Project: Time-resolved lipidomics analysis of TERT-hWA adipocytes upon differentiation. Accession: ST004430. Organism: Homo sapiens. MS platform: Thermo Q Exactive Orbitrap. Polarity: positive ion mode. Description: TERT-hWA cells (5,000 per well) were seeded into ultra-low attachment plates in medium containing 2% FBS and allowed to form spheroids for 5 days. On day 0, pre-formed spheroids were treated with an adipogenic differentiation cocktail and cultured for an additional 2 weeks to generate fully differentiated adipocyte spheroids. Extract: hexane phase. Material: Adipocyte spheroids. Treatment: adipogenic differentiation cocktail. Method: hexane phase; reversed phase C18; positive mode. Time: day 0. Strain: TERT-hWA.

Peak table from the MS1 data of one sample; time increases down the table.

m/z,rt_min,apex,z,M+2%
1147.3288,12.13,1.8e5,1,73
504.3610,12.13,1.6e5,-,-
1146.3281,12.13,1.5e5,-,-
574.4837,12.13,6.1e4,-,-
439.8722,12.13,3.4e4,-,-
1117.7491,12.18,8.5e4,-,-
474.4887,12.18,5.9e4,-,-
390.2491,12.18,3.6e4,-,-
563.4655,12.22,8.4e4,-,-
350.2178,12.22,4.5e4,-,-
389.3464,12.22,4.2e4,-,-
715.4731,12.27,1.7e5,1,-
334.3318,12.27,8.3e4,-,-
299.1470,12.27,6.1e4,-,-
272.2587,12.27,4.3e4,-,-
336.2020,12.27,4.2e4,-,-
342.3006,12.27,3.7e4,-,-
804.1375,12.31,4.1e4,-,-
448.3507,12.31,3.7e4,-,-
641.5126,12.35,1.5e5,1,-
534.4893,12.35,1.5e5,-,-
636.5573,12.35,1.2e5,1,-
562.5203,12.35,5.6e4,-,-
318.2279,12.35,4.9e4,-,-
316.1755,12.35,3.6e4,-,-
615.4964,12.40,1.1e5,-,-
549.4302,12.40,7.6e4,-,-
490.4021,12.40,7.5e4,-,-
489.3949,12.40,7.1e4,-,-
269.0745,12.40,5.1e4,-,-
708.8196,12.40,4.7e4,-,-
544.4748,12.44,5.6e4,-,-
409.2723,12.44,4.4e4,-,-
381.1889,12.44,4.2e4,-,-
635.8802,12.44,4.2e4,-,-
319.2846,12.44,3.7e4,-,-
283.1904,12.44,3.7e4,-,-
631.8096,12.44,3.6e4,-,-
845.7999,12.44,3.4e4,-,-
574.5414,12.49,8.1e4,-,-
551.3896,12.49,6.3e4,-,-
369.1890,12.49,5.1e4,-,-
283.1755,12.49,3.6e4,-,-
368.8719,12.49,3.3e4,-,-
545.4574,12.53,1.3e5,-,-
364.2337,12.53,4.4e4,-,-
286.2016,12.53,3.7e4,-,-
278.1315,12.53,3.0e4,-,-
553.4602,12.58,1.8e5,1,-
329.1575,12.58,6.5e4,-,-
391.1076,12.58,5.4e4,-,-
251.1637,12.58,4.8e4,-,-
582.8635,12.58,4.3e4,-,-
283.2258,12.58,4.2e4,-,-
476.9056,12.58,3.6e4,-,-
359.2052,12.62,1.6e5,-,-
283.1525,12.62,6.1e4,-,-
455.3140,12.62,4.2e4,-,-
329.2302,12.62,4.0e4,-,-
315.1786,12.62,3.7e4,-,-
302.2329,12.62,3.3e4,-,-
383.1689,12.67,3.6e4,-,-
381.3409,12.67,3.5e4,-,-
820.5877,12.71,5.9e4,-,-
327.1784,12.71,4.6e4,-,-
551.5519,12.76,5.7e4,-,-
273.1390,12.76,3.5e4,-,-
678.5281,12.80,1.9e5,-,-
299.2581,12.80,1.5e5,-,-
1000.8183,12.80,1.3e5,1,-
983.2592,12.80,1.0e5,1,-
346.3331,12.80,1.0e5,-,-
654.5475,12.80,9.2e4,-,-
982.2592,12.80,8.9e4,-,-
588.5585,12.80,8.9e4,-,-
376.0604,12.80,8.5e4,-,-
759.5347,12.80,5.0e4,-,-
306.1915,12.80,4.5e4,-,-
277.1422,12.80,3.8e4,-,-
397.1841,12.80,3.6e4,-,-
597.4864,12.85,1.4e5,-,-
566.5520,12.85,1.1e5,-,-
625.5082,12.85,9.3e4,-,-
733.5382,12.85,9.2e4,-,-
740.6406,12.85,8.3e4,-,-
295.1156,12.85,4.2e4,-,-
408.3111,12.85,4.1e4,-,-
352.2335,12.85,3.9e4,-,-
384.3475,12.85,3.9e4,-,-
776.8071,12.85,3.6e4,-,-
416.3741,12.89,1.9e5,-,-
323.1469,12.89,5.2e4,-,-
281.1364,12.89,4.1e4,-,-
320.2436,12.89,3.8e4,-,-
366.2644,12.89,3.6e4,-,-
251.1269,12.94,4.9e4,-,-
385.1540,12.94,4.4e4,-,-
258.1704,12.94,4.2e4,-,-
480.1584,12.94,3.9e4,-,-
533.4582,12.98,1.9e5,-,-
